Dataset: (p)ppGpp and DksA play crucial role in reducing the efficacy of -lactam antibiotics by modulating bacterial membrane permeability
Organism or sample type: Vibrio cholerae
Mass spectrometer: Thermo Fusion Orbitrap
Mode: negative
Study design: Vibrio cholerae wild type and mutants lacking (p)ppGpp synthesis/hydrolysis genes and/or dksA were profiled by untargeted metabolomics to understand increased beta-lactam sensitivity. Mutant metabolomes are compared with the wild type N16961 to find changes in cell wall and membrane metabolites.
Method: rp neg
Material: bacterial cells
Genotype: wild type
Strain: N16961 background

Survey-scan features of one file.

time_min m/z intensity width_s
5.95 172.0978 3.4e3 14
5.95 650.8684 3.0e3 20
5.95 142.9924 2.7e3 14
5.98 208.9363 6.6e3 11
5.98 365.8887 3.9e3 18
5.98 460.8559 3.5e3 18
5.98 666.8413 3.4e3 34
5.98 456.8788 3.3e3 14
5.98 192.9589 3.2e3 21
5.98 374.9252 3.0e3 27
5.98 203.8863 3.0e3 20
6.01 268.0441 4.5e3 9
6.01 200.9980 4.4e3 36
6.04 136.8630 1.2e4 30
6.04 317.8925 4.2e3 59
6.04 126.9791 4.2e3 35
6.04 219.8627 4.1e3 11
6.04 257.9586 3.2e3 18
6.04 188.8614 2.6e3 14
6.07 139.0763 2.7e4 18
6.07 806.1322 1.7e4 7
6.07 264.9347 8.3e3 18
6.07 314.2088 6.1e3 11
6.07 174.8287 4.7e3 16
6.07 184.9503 3.9e3 25
6.07 486.9034 3.9e3 18
6.07 325.9014 3.8e3 39
6.07 269.2124 3.5e3 21
6.07 230.9001 3.4e3 16
6.07 307.8960 3.1e3 48
6.07 306.9242 2.7e3 12
6.10 163.9412 3.8e3 42
6.10 169.0869 3.1e3 23
6.10 143.1076 2.6e3 12
6.10 299.0162 2.5e3 14
6.13 270.9710 5.8e3 94
6.13 324.9427 5.2e3 147
6.13 410.8649 3.6e3 34
6.13 365.8495 2.4e3 18
6.16 91.0144 2.1e4 51
